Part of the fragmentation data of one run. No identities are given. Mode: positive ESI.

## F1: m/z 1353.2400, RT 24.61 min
633.6871[0.54], 829.6376[0.59], 892.7775[0.73], 966.2005[0.81], 997.0395[0.65]
1034.9076[0.52], 1102.5934[0.53], 1177.3947[1.00], 1249.3042[0.55], 1265.2664[0.54]
1289.9148[0.50], 1293.3868[0.70], 1314.8315[0.52], 1337.2811[0.56]

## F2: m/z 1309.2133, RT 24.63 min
1027.1495[0.02], 1100.2117[0.02], 1101.0707[0.08], 1113.3933[0.03], 1115.2010[0.07]
1188.1439[0.15], 1189.1617[0.51], 1202.8375[0.03], 1277.1349[1.00], 1292.1847[0.07]
1293.3141[0.52]

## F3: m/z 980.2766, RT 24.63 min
149.0448[0.81], 221.0843[0.99], 225.0428[0.65], 239.0948[0.37], 281.0507[0.97]
285.0092[0.36], 299.0614[0.86], 341.0176[0.88], 344.9766[0.20], 355.0697[1.00]
359.0282[0.82], 400.9842[0.18], 415.0363[0.54], 429.0885[0.26]

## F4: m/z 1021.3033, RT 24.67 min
465.2424[0.27], 631.4099[0.37], 683.6181[0.30], 714.6368[0.30], 746.9625[0.38]
793.2810[0.51], 801.7941[0.29], 852.0878[1.00], 892.8095[0.35], 936.7997[0.47]
963.6279[0.32], 979.0760[0.34], 999.7087[0.31], 1002.6630[0.63]

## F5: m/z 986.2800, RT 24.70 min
281.0453[0.45], 282.0820[0.37], 283.0591[0.75], 284.0305[0.36], 357.0956[0.53]
358.0409[0.36], 430.1235[0.44], 431.0811[1.00], 432.1259[0.91], 433.0942[0.91]
505.1317[0.76], 506.2367[0.71], 507.1414[0.91], 969.1221[0.48]

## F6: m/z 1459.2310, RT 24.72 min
955.1282[0.21], 1040.4661[0.17], 1088.1996[0.22], 1322.1066[0.17], 1324.3798[0.25]
1338.2085[0.86], 1338.9797[0.19], 1354.3560[0.49], 1373.5129[0.31], 1412.2786[0.51]
1425.5504[0.35], 1426.5044[1.00], 1443.6195[0.20], 1444.2208[0.29]

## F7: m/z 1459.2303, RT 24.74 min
1000.9255[0.23], 1074.9774[0.19], 1114.5870[0.17], 1172.1185[0.21], 1249.3497[0.25]
1323.2095[0.50], 1336.4930[0.59], 1337.3533[0.83], 1351.5875[0.19], 1353.7280[0.32]
1411.3512[1.00], 1423.8235[0.27], 1424.4849[0.34], 1425.3267[0.31]

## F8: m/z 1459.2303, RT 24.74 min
1247.2681[0.05], 1248.1973[0.18], 1262.1646[0.15], 1322.2413[0.19], 1335.1587[0.23]
1336.1647[1.00], 1351.1761[0.08], 1352.2469[0.18], 1410.1621[0.29], 1423.7406[0.20]
1424.4053[0.33], 1426.2758[0.10], 1441.5851[0.07], 1442.2854[0.08]

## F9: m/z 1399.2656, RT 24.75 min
1101.2012[0.08], 1175.2129[0.12], 1188.4083[0.06], 1189.3708[0.18], 1263.1426[0.27]
1275.4226[0.07], 1276.5212[0.34], 1277.3009[1.00], 1292.0859[0.06], 1293.2084[0.39]
1351.2645[0.34], 1365.3538[0.18], 1366.6360[0.08], 1383.0305[0.09]

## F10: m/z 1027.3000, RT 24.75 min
149.0450[1.00], 184.0728[0.47], 221.0832[0.65], 223.0631[0.30], 225.0434[0.56]
281.0504[0.81], 285.0078[0.64], 299.0622[0.98], 341.0195[0.57], 355.0698[0.88]
356.0705[0.44], 359.0285[0.49], 360.0255[0.36], 415.0366[0.31]

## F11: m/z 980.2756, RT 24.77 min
147.0655[0.18], 149.0446[0.85], 221.0841[1.00], 225.0426[0.64], 239.0944[0.36]
281.0504[0.95], 285.0090[0.35], 299.0613[0.95], 341.0172[0.82], 355.0696[0.95]
359.0278[0.96], 400.9848[0.20], 415.0357[0.47], 429.0877[0.24]

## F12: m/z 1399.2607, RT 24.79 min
1099.2838[0.04], 1100.2086[0.05], 1174.1560[0.06], 1188.2061[0.20], 1261.3297[0.04]
1262.2556[0.17], 1275.3669[0.23], 1276.2355[1.00], 1291.1652[0.09], 1292.1823[0.32]
1350.2263[0.15], 1364.2119[0.19], 1366.2783[0.07], 1382.2655[0.06]

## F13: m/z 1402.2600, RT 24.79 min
1176.3333[0.05], 1189.2612[0.06], 1190.1858[0.06], 1191.1948[0.18], 1265.3003[0.14]
1277.4220[0.19], 1278.5876[0.46], 1279.3019[1.00], 1294.3621[0.08], 1295.3025[0.35]
1353.1644[0.30], 1367.2104[0.22], 1369.1698[0.11], 1385.0331[0.09]

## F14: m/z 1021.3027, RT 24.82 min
519.2520[0.51], 663.7982[1.00], 880.7850[0.49], 890.7829[0.52], 935.9785[0.49]
936.8009[0.79], 947.5406[0.47], 960.8797[0.88], 961.6458[0.75], 962.8328[0.81]
964.0217[0.81], 989.7783[0.46], 1003.2952[0.93], 1004.0934[0.60]

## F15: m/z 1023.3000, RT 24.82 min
373.1751[0.48], 548.6353[0.36], 602.5407[0.44], 630.6689[0.34], 664.8607[1.00]
740.7952[0.39], 785.8208[0.54], 832.8726[0.58], 877.4945[0.41], 904.2248[0.46]
921.0627[0.38], 982.1223[0.35], 1005.3760[0.90], 1014.2134[0.53]

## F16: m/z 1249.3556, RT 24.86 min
149.0446[0.30], 221.0843[0.21], 223.0634[0.12], 236.0142[0.06], 237.0792[1.00]
238.0800[0.24], 311.1012[0.08], 328.8063[0.07], 460.9542[0.11], 535.9734[0.09]
536.9822[0.07], 552.2048[0.07], 640.4852[0.07], 790.8801[0.09]

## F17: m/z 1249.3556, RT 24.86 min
978.3541[0.03], 979.3653[0.05], 1041.1852[0.10], 1055.2908[0.05], 1128.4325[0.07]
1129.2646[0.34], 1143.3196[0.06], 1162.1279[0.03], 1200.4794[0.21], 1201.4824[1.00]
1216.6373[0.21], 1217.3464[0.75], 1232.6346[0.07], 1233.3373[0.22]

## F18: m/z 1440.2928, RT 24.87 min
942.0222[0.15], 1122.7531[0.20], 1153.7084[0.18], 1160.3695[0.17], 1189.1191[0.25]
1219.0676[0.19], 1345.0629[0.21], 1356.0847[0.22], 1377.8132[0.14], 1396.3887[0.19]
1398.3907[0.14], 1404.7839[0.47], 1423.5210[0.22], 1440.2979[1.00]

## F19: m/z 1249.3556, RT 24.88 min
966.1231[0.04], 978.2706[0.03], 1040.2064[0.07], 1054.2328[0.07], 1127.0820[0.06]
1128.1560[0.37], 1142.1168[0.09], 1161.1637[0.04], 1199.6781[0.19], 1200.3759[0.80]
1215.6581[0.31], 1216.2959[1.00], 1231.1829[0.04], 1232.1893[0.30]

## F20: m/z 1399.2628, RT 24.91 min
1176.1206[0.09], 1188.3668[0.05], 1189.2241[0.06], 1190.1271[0.22], 1264.2261[0.21]
1276.1185[0.08], 1277.4242[0.29], 1278.2413[1.00], 1292.9695[0.10], 1294.1978[0.43]
1352.0819[0.27], 1365.1337[0.07], 1366.2295[0.25], 1368.1661[0.09]

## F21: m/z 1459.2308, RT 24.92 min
1174.3190[0.05], 1247.2512[0.07], 1248.2030[0.15], 1262.0812[0.11], 1335.3750[0.31]
1336.2653[1.00], 1350.3746[0.09], 1351.3002[0.10], 1352.1658[0.52], 1410.1499[0.11]
1423.5387[0.06], 1424.2194[0.17], 1441.0709[0.05], 1442.2319[0.08]

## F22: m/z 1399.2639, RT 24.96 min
1101.1492[0.13], 1188.5874[0.08], 1189.3721[0.23], 1262.8939[0.07], 1263.5048[0.10]
1276.6278[0.35], 1277.3705[1.00], 1291.4156[0.08], 1292.6909[0.18], 1293.4314[0.46]
1350.7900[0.08], 1351.4657[0.18], 1364.9784[0.08], 1365.5895[0.20]

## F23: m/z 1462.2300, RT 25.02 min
778.7596[0.59], 849.0970[0.47], 1135.3777[0.80], 1160.0083[0.52], 1217.9547[0.53]
1276.3773[0.71], 1323.6013[0.46], 1339.2241[1.00], 1374.0420[0.94], 1402.3669[0.58]
1405.2161[0.73], 1410.2549[0.61], 1447.0793[0.45], 1451.3142[0.58]

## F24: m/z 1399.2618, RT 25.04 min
1114.0908[0.10], 1187.3733[0.08], 1188.1937[0.25], 1262.5389[0.09], 1275.5555[0.22]
1276.2408[1.00], 1290.5876[0.09], 1291.6095[0.14], 1292.2754[0.40], 1310.9503[0.10]
1350.2207[0.16], 1363.5491[0.09], 1364.3534[0.30], 1381.0201[0.07]

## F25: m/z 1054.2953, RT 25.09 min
149.0447[0.79], 221.0841[0.92], 225.0427[0.62], 239.0946[0.35], 281.0506[0.75]
285.0091[0.46], 299.0613[0.73], 300.0622[0.26], 341.0175[0.49], 355.0696[1.00]
356.0703[0.52], 359.0278[0.48], 360.0284[0.29], 415.0356[0.34]

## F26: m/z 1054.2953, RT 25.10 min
149.0447[0.58], 221.0842[0.75], 225.0427[0.48], 239.0946[0.29], 266.9987[0.13]
281.0506[0.68], 285.0091[0.34], 299.0613[0.63], 341.0176[0.48], 344.9762[0.15]
355.0696[1.00], 359.0279[0.46], 400.9840[0.17], 415.0361[0.33]

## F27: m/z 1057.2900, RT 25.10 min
149.0447[0.94], 221.0841[1.00], 225.0426[0.68], 239.0945[0.35], 281.0506[0.83]
282.0504[0.40], 285.0091[0.38], 299.0613[0.75], 300.0619[0.36], 341.0172[0.48]
355.0693[0.86], 356.0704[0.63], 357.0674[0.47], 359.0277[0.42]

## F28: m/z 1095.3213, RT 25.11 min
307.1771[0.51], 409.2155[0.47], 695.9476[0.41], 826.8724[0.59], 886.8720[0.53]
910.8541[0.47], 1035.2175[0.38], 1035.9277[0.70], 1037.9148[0.46], 1052.3433[0.59]
1060.3710[0.35], 1077.1017[0.89], 1078.1531[1.00], 1082.6715[0.45]

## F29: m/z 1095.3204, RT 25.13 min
587.5074[0.12], 787.4360[0.11], 912.0015[0.47], 923.7343[0.10], 963.8264[0.22]
983.7389[0.27], 1010.5865[0.60], 1037.1312[0.40], 1038.5369[0.13], 1072.7852[0.47]
1075.0370[0.10], 1076.2662[0.37], 1077.3931[1.00], 1078.0748[0.95]

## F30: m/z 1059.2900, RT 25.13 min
149.0448[0.96], 221.0843[1.00], 223.0805[0.40], 225.0426[0.52], 281.0508[0.63]
283.0483[0.52], 299.0614[0.56], 300.0619[0.40], 301.0585[0.51], 343.0156[0.42]
355.0697[0.64], 356.0703[0.55], 357.0674[0.80], 361.0267[0.39]

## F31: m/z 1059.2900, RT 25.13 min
281.0573[0.33], 282.1034[0.24], 283.1187[0.32], 355.1025[0.66], 356.1163[0.72]
357.1028[1.00], 358.1130[0.53], 359.0936[0.28], 430.1768[0.32], 431.1387[0.48]
432.1508[0.36], 505.1825[0.38], 506.1537[0.40], 1042.2117[0.29]

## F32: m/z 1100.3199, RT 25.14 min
281.1726[0.46], 340.9745[0.60], 355.1318[0.68], 415.1441[0.22], 429.1749[1.00]
503.3296[0.21], 838.1996[0.19], 1012.0382[0.19], 1039.8629[0.40], 1055.6112[0.20]
1064.8937[0.18], 1081.9172[0.62], 1082.9597[0.58], 1085.3108[0.36]

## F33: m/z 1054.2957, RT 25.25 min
149.0447[0.61], 221.0839[0.77], 225.0428[0.48], 239.0943[0.33], 266.9985[0.12]
281.0504[0.68], 285.0091[0.34], 299.0614[0.69], 341.0175[0.45], 344.9759[0.17]
355.0694[1.00], 359.0280[0.52], 400.9854[0.15], 415.0364[0.33]

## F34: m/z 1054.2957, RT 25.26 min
267.0235[0.08], 268.9469[0.04], 281.0531[0.29], 285.0982[0.05], 299.0399[0.10]
325.0048[0.04], 341.1205[0.14], 355.0678[1.00], 358.9774[0.03], 415.1844[0.05]
429.0939[0.51], 503.1952[0.43], 577.2841[0.07], 1037.3594[0.10]

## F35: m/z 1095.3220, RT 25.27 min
508.6521[0.19], 752.4703[0.28], 755.2847[0.32], 821.6230[0.20], 827.8771[0.25]
1034.8798[0.33], 1036.9182[0.30], 1038.8173[0.36], 1053.5507[0.24], 1061.1735[0.31]
1067.5557[0.25], 1069.4728[0.21], 1074.8016[0.27], 1079.7994[1.00]

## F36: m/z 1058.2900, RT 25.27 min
149.0447[0.92], 221.0844[1.00], 223.0803[0.34], 225.0426[0.54], 239.0949[0.38]
281.0508[0.65], 285.0086[0.35], 299.0613[0.49], 301.0581[0.40], 343.0146[0.32]
355.0701[0.57], 356.0706[0.56], 357.0675[0.70], 359.0277[0.39]

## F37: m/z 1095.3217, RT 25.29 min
712.7299[0.18], 772.1194[0.18], 966.6837[0.18], 976.6968[0.17], 995.7306[0.24]
1011.7715[0.30], 1032.9391[0.19], 1036.8193[0.53], 1037.9146[0.55], 1060.1804[0.35]
1075.9352[0.43], 1076.9905[0.33], 1078.1333[1.00], 1079.1207[0.99]

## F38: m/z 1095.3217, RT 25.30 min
804.0038[0.12], 974.0307[0.16], 994.4384[0.13], 1010.9352[0.25], 1021.3349[0.12]
1035.2759[0.30], 1036.2462[0.29], 1037.1144[0.24], 1038.2350[0.12], 1059.4656[0.25]
1060.2002[0.17], 1075.1432[0.18], 1077.1807[0.84], 1078.0420[1.00]

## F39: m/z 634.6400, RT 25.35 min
252.2687[0.10], 253.2720[0.12], 254.2752[0.03], 264.2685[0.78], 265.2717[1.00]
266.2748[0.27], 282.2789[0.19], 283.2824[0.23], 284.2845[0.07], 368.3884[0.08]
369.3922[0.04], 615.6265[0.03], 616.6367[0.14], 634.6425[0.05]

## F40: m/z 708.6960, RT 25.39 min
311.1552[0.10], 411.4362[0.13], 620.4134[0.07], 632.5775[0.47], 647.8436[0.11]
648.4982[0.13], 649.4797[0.15], 650.6411[0.91], 651.4090[0.10], 652.5506[0.11]
662.6031[0.20], 663.5246[0.95], 690.6290[1.00], 691.4880[0.49]

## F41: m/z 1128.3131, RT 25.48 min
149.0448[0.93], 221.0843[1.00], 225.0428[0.82], 239.0947[0.41], 281.0508[0.82]
282.0515[0.26], 285.0094[0.48], 299.0613[0.72], 341.0178[0.67], 342.0176[0.30]
355.0699[0.98], 356.0702[0.45], 359.0280[0.67], 360.0287[0.30]

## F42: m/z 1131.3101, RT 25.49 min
149.0447[0.89], 221.0842[1.00], 222.0844[0.33], 225.0428[0.72], 239.0948[0.37]
281.0507[0.65], 282.0511[0.34], 285.0091[0.40], 299.0615[0.57], 341.0174[0.55]
355.0696[0.73], 356.0703[0.47], 357.0675[0.36], 359.0279[0.54]

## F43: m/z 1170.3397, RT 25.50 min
355.1193[0.73], 559.6888[0.59], 745.6915[0.56], 763.6433[0.74], 841.6924[0.60]
920.0069[0.30], 1064.3906[0.59], 1096.8811[0.38], 1111.7115[0.92], 1129.8673[1.00]
1142.5801[0.37], 1146.7347[0.54]

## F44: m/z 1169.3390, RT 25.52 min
555.5316[1.00], 715.0176[0.33], 799.5896[0.27], 872.8681[0.32], 887.5450[0.48]
1049.1385[0.86], 1065.3296[0.37], 1087.9620[0.34], 1095.4513[0.28], 1123.1090[0.57]
1135.3914[0.30], 1150.9889[0.31], 1151.7885[0.58], 1163.8208[0.24]

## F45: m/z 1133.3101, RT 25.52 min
149.0448[1.00], 221.0843[0.91], 222.0844[0.39], 223.0810[0.35], 225.0427[0.61]
239.0942[0.35], 281.0507[0.58], 282.0508[0.37], 299.0615[0.51], 343.0148[0.46]
355.0698[0.45], 356.0700[0.43], 357.0674[0.58], 361.0266[0.41]

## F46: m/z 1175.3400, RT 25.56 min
280.9312[0.54], 429.1024[0.65], 489.4813[1.00], 575.4452[0.54], 761.5921[0.53]
793.7600[0.47], 819.1550[0.55], 1001.0596[0.41], 1112.2864[0.42], 1116.8468[0.61]
1132.9038[0.54], 1136.7095[0.70], 1139.7799[0.42], 1157.3987[0.57]

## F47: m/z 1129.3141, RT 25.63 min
149.0448[0.74], 221.0841[1.00], 222.0842[0.18], 225.0427[0.58], 239.0946[0.30]
281.0507[0.63], 285.0088[0.37], 299.0613[0.48], 341.0176[0.57], 342.0182[0.22]
355.0696[0.72], 356.0703[0.30], 357.0674[0.27], 359.0281[0.44]

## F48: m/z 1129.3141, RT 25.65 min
149.0447[0.88], 221.0842[0.97], 225.0425[0.76], 239.0949[0.35], 281.0504[0.87]
282.0502[0.23], 285.0096[0.40], 299.0615[0.69], 341.0173[0.59], 342.0172[0.29]
355.0692[1.00], 356.0699[0.42], 359.0277[0.64], 360.0283[0.26]

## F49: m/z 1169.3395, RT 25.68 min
626.1329[0.13], 752.0040[0.22], 753.6742[0.28], 936.1595[0.16], 1034.5551[0.14]
1037.6995[0.16], 1085.1437[0.18], 1107.5084[0.17], 1110.2704[0.21], 1112.3269[0.12]
1134.4028[0.18], 1137.8950[0.24], 1152.0569[0.58], 1153.1520[1.00]

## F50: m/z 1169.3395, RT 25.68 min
537.8751[0.24], 668.1487[0.22], 753.7595[0.34], 830.9268[0.32], 858.8516[0.24]
881.5618[0.27], 932.0054[0.28], 1095.2638[0.22], 1105.4363[0.23], 1108.9827[1.00]
1123.0991[0.45], 1133.6029[0.42], 1151.1532[0.82], 1152.0553[0.58]

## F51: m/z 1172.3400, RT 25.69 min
609.6433[0.31], 754.6977[0.37], 926.2471[0.34], 929.7115[0.23], 1005.0121[0.21]
1054.9326[0.21], 1057.7039[0.20], 1087.6177[0.21], 1126.7480[0.33], 1136.1528[0.43]
1154.3091[1.00], 1155.1666[0.28], 1158.7046[0.30], 1163.3264[0.35]

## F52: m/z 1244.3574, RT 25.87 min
415.4904[0.59], 608.2371[0.21], 708.6459[0.55], 962.7880[1.00], 1159.7954[0.71]
1209.1835[0.83], 1236.6321[0.35]

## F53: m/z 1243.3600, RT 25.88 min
764.6100[0.45], 870.0821[0.48], 899.8790[0.39], 923.7783[1.00], 952.1260[0.43]
999.3918[0.59], 1045.7256[0.91], 1107.3750[0.39], 1114.3835[0.82], 1184.2612[0.71]
1191.8003[0.60], 1193.9780[0.42], 1201.0974[0.70], 1225.1982[0.64]

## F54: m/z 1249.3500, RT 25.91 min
281.1427[0.86], 415.2496[0.93], 476.4431[0.32], 919.0677[0.39], 1024.3738[0.43]
1027.5955[0.31], 1031.5607[1.00], 1102.9380[0.59], 1173.1887[0.50], 1189.5444[0.29]
1192.0148[0.31], 1201.1656[0.35], 1230.6068[0.40], 1231.4069[0.44]

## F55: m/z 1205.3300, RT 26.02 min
281.0588[0.38], 327.0955[0.27], 340.9732[0.29], 355.1456[0.82], 356.1012[0.40]
357.2266[0.30], 429.1664[0.82], 430.1334[1.00], 431.1038[0.68], 432.1320[0.43]
503.1392[0.42], 504.1582[0.42], 505.1337[0.50], 506.1304[0.28]

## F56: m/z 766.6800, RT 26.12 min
466.5027[0.22], 467.4854[0.53], 468.5112[1.00], 469.5128[0.81], 492.4803[0.26]
493.5053[0.24], 519.5604[0.13], 520.5590[0.34], 521.5626[0.38], 548.5693[0.33]
549.5953[0.41], 576.5981[0.19], 577.6191[0.35], 749.7484[0.34]

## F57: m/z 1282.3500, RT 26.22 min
281.0405[0.58], 355.1094[0.79], 356.2053[0.86], 357.1539[1.00], 358.0868[0.60]
359.1738[0.48], 429.1177[0.82], 430.1810[0.55], 431.1906[0.88], 432.1790[0.85]
433.1658[0.53], 505.2438[0.72], 506.2476[0.35], 1265.5212[0.45]

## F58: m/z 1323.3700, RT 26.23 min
355.2241[1.00], 416.3341[0.68], 695.3937[0.47], 803.7388[0.61], 928.3365[0.48]
1178.5063[0.42], 1262.9600[0.40], 1264.5935[0.39], 1265.4598[0.74], 1269.2729[0.49]
1279.2732[0.48], 1293.5844[0.62], 1298.2938[0.40], 1308.6628[0.71]

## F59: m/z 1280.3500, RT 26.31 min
281.1355[0.45], 343.0554[0.35], 355.0998[0.79], 356.0631[0.80], 357.0761[0.86]
429.2256[0.57], 430.1889[0.61], 431.1831[0.81], 503.0385[0.32], 504.1504[0.50]
505.2271[1.00], 506.3077[0.34], 1262.5614[0.33], 1263.4355[0.41]

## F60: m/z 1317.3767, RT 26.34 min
434.3841[0.31], 898.8792[0.30], 965.8125[0.31], 992.0559[0.31], 1012.6602[0.33]
1176.2003[0.29], 1188.2025[0.45], 1214.3378[0.59], 1256.1080[0.35], 1258.2388[0.46]
1261.1310[0.27], 1272.9890[0.52], 1300.0355[1.00], 1300.8662[0.70]

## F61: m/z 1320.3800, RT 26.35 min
392.9066[0.34], 1040.1937[0.42], 1075.0336[0.31], 1123.8417[0.29], 1206.2004[0.27]
1219.4939[0.27], 1234.8665[0.27], 1248.9319[0.29], 1260.3115[1.00], 1261.3900[0.32]
1267.2960[0.32], 1284.5903[0.41], 1302.1001[0.82], 1303.0615[0.63]

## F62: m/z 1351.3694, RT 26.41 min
149.0447[0.97], 221.0840[0.97], 225.0428[1.00], 239.0948[0.37], 266.9985[0.28]
281.0504[0.86], 282.0519[0.27], 285.0090[0.60], 299.0614[0.83], 300.0624[0.25]
341.0170[0.59], 355.0695[0.70], 356.0699[0.26], 359.0279[0.62]

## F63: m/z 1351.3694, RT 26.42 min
149.0446[0.85], 221.0841[1.00], 225.0426[0.96], 239.0941[0.39], 281.0504[0.85]
285.0090[0.54], 299.0610[0.87], 341.0175[0.62], 342.0182[0.22], 344.9774[0.23]
355.0692[0.76], 356.0701[0.29], 359.0276[0.73], 415.0376[0.25]

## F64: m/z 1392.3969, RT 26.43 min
550.4097[0.38], 765.4032[0.39], 783.3955[0.36], 1143.1890[0.36], 1172.8964[0.41]
1305.3799[0.42], 1306.5377[0.37], 1328.3054[0.97], 1330.6401[0.33], 1332.6254[0.40]
1335.8165[0.46], 1356.3029[0.51], 1375.0944[1.00], 1376.3326[0.62]

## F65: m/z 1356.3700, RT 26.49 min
341.0994[0.27], 355.0471[0.77], 356.1087[0.64], 357.0722[0.97], 358.1207[0.44]
359.1055[0.25], 429.1334[0.75], 430.1176[0.63], 431.0687[1.00], 432.0914[0.50]
433.1621[0.34], 504.1929[0.25], 505.1077[0.52], 506.0697[0.36]

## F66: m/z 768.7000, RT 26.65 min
467.4183[0.37], 468.4647[1.00], 469.4501[0.88], 494.4841[0.40], 495.4568[0.47]
522.5031[0.49], 523.5074[0.67], 550.5429[0.47], 551.5234[0.58], 578.5974[0.22]
579.5807[0.43], 750.8096[0.98], 751.7540[0.38], 768.7037[0.30]

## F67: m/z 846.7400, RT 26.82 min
546.5767[0.05], 547.5834[0.12], 548.5933[0.25], 549.5725[0.24], 550.5699[0.06]
551.6035[0.05], 574.6228[0.06], 575.6979[0.06], 599.6823[0.05], 600.6437[0.20]
601.6411[0.23], 811.8667[0.08], 828.9543[0.10], 829.8857[1.00]

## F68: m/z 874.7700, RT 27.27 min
573.6533[0.28], 574.6155[0.65], 575.5950[0.55], 576.5633[0.68], 577.5490[0.30]
599.5964[0.06], 600.6170[0.16], 601.6913[0.36], 602.6169[0.71], 603.5676[0.33]
838.8156[0.11], 839.8511[0.09], 856.8924[1.00], 857.8206[0.90]

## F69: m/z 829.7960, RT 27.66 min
95.0852[0.07], 109.1006[0.04], 111.1165[0.03], 121.1007[0.02], 123.1164[0.03]
225.2209[0.10], 254.2853[0.03], 272.2962[0.08], 299.2584[0.03], 523.4716[0.47]
570.5460[1.00]

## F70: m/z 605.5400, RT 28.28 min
319.3610[0.26], 320.3740[0.36], 339.4099[0.73], 340.4170[0.96], 341.4074[0.37]
342.4172[0.12], 512.6531[0.15], 529.7596[0.13], 530.6714[1.00], 531.6564[0.25]
548.6478[0.30], 586.7076[0.12]

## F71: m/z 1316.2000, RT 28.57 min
649.5638[0.17], 703.5236[0.31], 723.4404[0.15], 767.7800[0.16], 909.7051[0.27]
947.2977[0.25], 1058.2858[0.21], 1082.2145[0.15], 1188.6169[0.25], 1257.8102[0.39]
1268.0632[0.39], 1280.2961[0.23], 1298.2272[1.00], 1299.2393[0.45]

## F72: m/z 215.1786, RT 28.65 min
95.1215[0.15], 105.1374[0.32], 107.1078[0.21], 119.0818[0.47], 121.1114[0.36]
123.1269[0.05], 131.1557[0.13], 133.1185[0.88], 135.1426[0.21], 147.1554[0.12]
159.1190[1.00], 173.1536[0.59], 187.1900[0.83], 215.1794[0.14]

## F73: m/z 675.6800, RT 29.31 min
305.2731[0.90], 306.2529[1.00], 307.2808[0.34], 369.3714[0.05], 675.6744[0.69]

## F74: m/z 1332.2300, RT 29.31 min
673.8268[0.41], 674.9197[0.52], 680.7961[0.77], 681.7372[1.00], 931.9410[0.26]
990.5700[0.31], 1004.2791[0.24], 1013.7895[0.26], 1213.9359[0.42], 1273.8645[0.41]
1279.2709[0.39], 1286.8831[0.37], 1314.1646[0.73], 1314.9365[0.35]

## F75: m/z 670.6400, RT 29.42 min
283.2617[0.27], 284.3550[0.14], 303.1795[0.80], 311.3417[0.33], 369.3385[0.14]
370.4309[0.65], 371.3934[0.41], 523.5947[0.13], 540.2536[0.16], 611.4369[0.22]
612.4230[0.16], 635.3754[0.22], 652.5660[1.00], 653.6008[0.75]

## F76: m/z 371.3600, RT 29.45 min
161.1771[0.40], 162.1712[0.45], 204.2319[0.40], 216.2147[0.43], 230.2277[0.39]
234.2359[0.47], 243.2482[0.38], 244.2279[1.00], 245.2461[0.52], 258.2539[0.63]
259.2724[0.43], 260.3011[0.64], 274.3074[0.44], 288.2949[0.51]

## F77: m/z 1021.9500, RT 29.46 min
369.3809[0.91], 370.3677[1.00], 371.3831[0.42], 650.7249[0.33], 651.6998[0.37]
652.7299[0.59], 653.7011[0.47], 664.8257[0.33], 690.7501[0.25], 698.8514[0.20]
732.8311[0.30], 733.8348[0.30], 738.7751[0.45], 739.8783[0.67]

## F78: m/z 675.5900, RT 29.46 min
135.1166[0.03], 147.1169[0.04], 149.1325[0.02], 161.1323[0.04], 175.1480[0.02]
305.2448[0.87], 306.2481[0.74], 307.2511[0.12], 369.3514[0.11], 370.3542[0.18]
371.3582[0.04], 675.5955[1.00]

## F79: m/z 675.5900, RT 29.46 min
305.2597[1.00], 306.2339[0.75], 307.2133[0.07], 369.3323[0.03], 370.3392[0.04]

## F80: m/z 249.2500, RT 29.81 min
118.1036[0.27], 132.1192[1.00], 231.1714[0.10]

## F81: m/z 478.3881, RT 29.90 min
391.4012[0.12], 393.3052[0.11], 415.2003[0.08], 417.3164[0.06], 418.2954[0.24]
419.3086[0.22], 420.2308[0.13], 421.2847[0.17], 435.3136[0.11], 443.3399[0.20]
459.5322[0.16], 460.3841[0.56], 461.3165[0.68], 478.3944[1.00]

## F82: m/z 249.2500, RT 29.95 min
118.1249[0.31], 132.1607[1.00], 189.2229[0.02], 231.2141[0.11]

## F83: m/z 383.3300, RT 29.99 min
123.1115[0.08], 247.2100[0.11], 251.2487[0.09], 253.1438[0.18], 295.2414[0.19]
301.3297[0.15], 309.2225[0.10], 323.1782[0.32], 325.1696[0.14], 327.1103[0.38]
337.3033[0.08], 347.2439[0.10], 365.2933[1.00], 366.2988[0.09]

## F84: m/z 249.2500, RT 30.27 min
118.1279[0.29], 132.1593[1.00], 203.2345[0.02], 231.1635[0.12]

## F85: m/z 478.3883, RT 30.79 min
293.0979[0.07], 348.2703[0.07], 393.1349[0.10], 417.3267[0.09], 418.2205[0.19]
419.2601[0.18], 420.2552[0.16], 421.1809[0.11], 433.3475[0.07], 443.2450[0.20]
459.4401[0.16], 460.3844[0.47], 461.2856[0.63], 478.3942[1.00]

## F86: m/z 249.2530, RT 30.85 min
118.1438[0.29], 132.1374[1.00], 203.1309[0.02], 231.1092[0.10]

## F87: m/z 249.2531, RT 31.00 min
118.1361[0.30], 132.1115[1.00], 189.2110[0.03], 203.1135[0.02], 207.2150[0.02]
231.1810[0.12]

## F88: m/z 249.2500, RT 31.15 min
118.1552[0.29], 132.1328[1.00], 203.2151[0.02], 231.2091[0.11]

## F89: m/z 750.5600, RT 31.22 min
91.8721[0.40], 95.0848[0.47], 166.9824[0.39], 238.0021[0.31], 283.2632[0.67]
303.2283[0.64], 306.0124[0.41], 433.0333[0.44], 484.2788[0.49], 621.9609[0.43]
639.0827[0.49], 689.5436[0.88], 732.7617[0.99], 750.5679[1.00]

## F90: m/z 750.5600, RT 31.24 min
493.4828[0.16], 562.4232[0.16], 620.4726[0.17], 665.3759[0.51], 689.6884[0.29]
690.4992[0.63], 692.5843[0.36], 704.5701[0.18], 706.5862[0.24], 714.5750[0.25]
715.5721[0.22], 732.1517[0.56], 732.7724[1.00], 733.5335[0.49]

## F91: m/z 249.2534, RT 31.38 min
118.1334[0.27], 132.1048[1.00], 189.1795[0.02], 203.2473[0.02], 207.1950[0.03]
231.1275[0.11]

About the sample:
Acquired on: LTQ Velos ETD
Preparation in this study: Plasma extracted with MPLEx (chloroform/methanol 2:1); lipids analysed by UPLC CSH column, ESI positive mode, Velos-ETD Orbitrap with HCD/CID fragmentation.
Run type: pooled QC
Method: LC-MS/MS lipidomics, positive mode
Title: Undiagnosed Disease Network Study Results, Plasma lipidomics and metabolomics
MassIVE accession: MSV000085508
